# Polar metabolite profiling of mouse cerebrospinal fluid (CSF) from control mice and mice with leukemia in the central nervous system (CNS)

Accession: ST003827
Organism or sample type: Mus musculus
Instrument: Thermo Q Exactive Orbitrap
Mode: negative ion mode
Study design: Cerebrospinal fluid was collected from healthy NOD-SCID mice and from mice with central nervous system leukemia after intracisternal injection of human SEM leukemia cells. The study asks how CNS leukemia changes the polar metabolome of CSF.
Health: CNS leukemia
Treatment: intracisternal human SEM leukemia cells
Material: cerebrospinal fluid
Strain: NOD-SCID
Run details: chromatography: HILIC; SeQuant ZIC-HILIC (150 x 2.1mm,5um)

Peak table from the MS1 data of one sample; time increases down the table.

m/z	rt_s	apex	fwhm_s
99.009	181	4.3e6	13
141.019	181	2.4e6	29
143.035	181	9.6e5	21
149.000	181	6.3e5	18
241.083	182	2.7e6	14
407.002	182	4.4e6	19
117.056	182	3.3e6	8
224.978	182	3.1e6	61
195.004	182	2.6e6	88
241.036	182	1.9e6	16
209.009	182	1.8e6	13
465.073	182	1.1e6	15
229.036	182	9.4e5	13
180.996	182	6.7e5	75
346.981	182	6.5e5	22
88.988	182	6.5e5	110
239.020	182	5.5e5	30
213.041	182	5.1e5	24
327.036	182	4.9e5	27
349.480	182	4.5e5	10
219.078	182	4.5e5	48
212.057	182	4.2e5	40
453.026	183	4.6e5	10
742.956	184	1.4e6	21
166.051	184	1.1e6	19
211.025	184	6.9e5	18
315.036	185	1.2e6	16
348.978	185	1.1e6	24
370.973	185	7.7e5	18
287.041	185	6.1e5	35
106.023	185	4.4e5	83
124.060	185	4.4e5	22
261.062	185	4.1e5	16
192.013	185	3.9e5	29
139.051	187	1.3e6	21
194.046	187	1.2e6	19
366.971	187	1.2e6	16
563.020	187	1.1e6	14
313.057	187	4.7e5	21
408.997	187	4.5e5	18
397.948	188	1.5e6	21
442.933	188	5.8e5	16
209.057	189	3.1e6	32
123.902	189	2.2e6	33
165.019	189	7.5e5	19
307.068	189	7.3e5	22
125.900	189	5.3e5	10
270.062	189	5.3e5	21
250.018	189	4.3e5	27
95.980	189	4.1e5	104
415.007	190	1.4e6	19
255.051	190	5.7e5	23
128.035	192	3.3e6	45
198.990	192	2.9e6	24
339.029	192	2.0e6	21
199.983	192	1.7e6	24
110.025	192	1.0e6	29
120.067	192	1.0e6	69
535.078	192	7.6e5	11
225.796	192	7.3e5	18
251.068	192	6.7e5	14
149.000	192	5.6e5	18
399.058	192	5.6e5	19
371.017	192	5.0e5	19
80.965	193	1.3e6	76
195.041	193	1.2e6	29
223.798	193	1.2e6	16
221.801	193	8.7e5	21
286.920	193	5.1e5	10
289.057	193	4.7e5	14
295.886	193	4.5e5	14
205.832	193	4.4e5	19
533.992	195	3.0e6	14
198.041	195	2.4e6	19
253.047	195	2.4e6	24
214.833	195	9.5e5	21
182.046	195	9.1e5	38
212.835	195	8.7e5	16
449.012	195	8.0e5	29
179.056	195	6.4e5	8
118.059	195	6.3e5	29
203.835	195	4.6e5	19
477.036	195	4.4e5	22
154.015	197	1.8e6	22
131.035	197	5.8e5	13
189.041	197	4.0e5	21
259.046	198	1.9e6	20
492.877	198	6.7e5	32
170.046	198	4.9e5	16
243.105	198	4.8e5	9
250.036	198	4.5e5	14
100.986	198	4.3e5	91
171.030	200	1.3e6	21
154.051	200	7.8e5	40
125.024	200	7.7e5	38
105.936	200	4.8e5	24
117.019	201	4.6e6	6
392.987	201	3.8e6	32
113.036	201	3.6e6	16
223.025	201	2.9e6	18
490.882	201	2.6e6	35
461.908	201	1.6e6	27
225.041	201	1.1e6	22
413.030	201	9.9e5	11
396.999	201	7.2e5	26
196.062	201	6.1e5	18
202.036	201	4.8e5	16
199.025	203	1.4e6	21
133.995	203	8.1e5	75
245.067	203	6.8e5	14
378.989	203	6.6e5	13
167.035	203	6.6e5	19
169.014	203	5.7e5	29
309.026	203	4.0e5	17
257.030	205	2.3e6	30
179.056	205	8.0e5	13
428.041	205	6.7e5	11
181.062	205	6.1e5	73
369.047	205	4.7e5	14
305.069	205	4.4e5	8
224.028	205	4.3e5	10
161.009	206	5.0e6	14
71.014	206	1.9e6	17
215.056	206	8.0e5	17
470.051	206	4.0e5	13
126.968	208	4.9e6	13
99.009	208	3.8e6	14
136.033	208	9.2e5	21
155.035	208	7.0e5	48
448.920	208	5.9e5	22
125.900	208	5.5e5	14
142.051	208	4.5e5	45
194.011	209	4.9e6	89
393.990	209	7.2e5	24
225.052	209	7.1e5	11
584.909	209	6.9e5	11
216.933	209	6.3e5	22
126.020	209	6.1e5	35
183.030	209	5.0e5	48
160.062	209	3.9e5	11
147.030	211	3.1e6	97
151.963	211	1.3e6	32
168.002	211	6.7e5	17
322.981	211	5.4e5	5
275.041	212	4.7e6	19
385.042	212	1.4e6	26
348.981	212	1.0e6	10
170.010	213	4.6e6	16
319.970	213	1.3e6	16
75.009	213	1.1e6	124
260.923	213	9.2e5	24
462.900	213	8.5e5	18
886.858	213	8.1e5	19
290.979	213	6.3e5	23
165.993	213	6.1e5	77
168.966	213	6.0e5	22
174.077	213	5.9e5	107
876.868	213	5.2e5	14
243.051	213	4.8e5	16
139.004	213	4.7e5	17
150.986	213	4.6e5	11
96.999	213	4.0e5	14
187.025	213	3.9e5	13
552.936	214	2.7e6	13
153.993	214	2.5e6	13
430.928	214	2.1e6	33
213.004	214	1.9e6	30
152.971	214	1.9e6	32
228.052	214	1.7e6	11
274.985	214	1.4e6	24
855.890	214	1.1e6	19
183.066	214	9.5e5	14
168.030	214	8.8e5	17
276.044	214	7.4e5	10
414.920	214	7.1e5	24
121.983	214	7.0e5	81
177.997	214	6.5e5	32
426.700	214	5.1e5	16
125.072	214	5.0e5	13
154.070	216	4.8e5	16
163.113	216	4.0e5	6
153.989	216	3.9e5	11
426.968	217	2.6e6	26
340.954	217	2.2e6	31
856.884	217	9.2e5	19
227.068	217	8.4e5	11
133.041	217	8.0e5	22
400.949	217	6.2e5	11
123.011	217	5.7e5	6
426.985	217	4.5e5	13
431.933	217	4.5e5	11
101.024	219	2.6e6	17
123.009	219	1.9e6	8
183.078	219	1.2e6	40
154.993	219	4.3e5	8
426.962	220	1.6e6	29
367.971	220	1.2e6	27
111.056	220	3.2e6	19
124.040	220	1.0e6	112
426.977	220	9.4e5	14
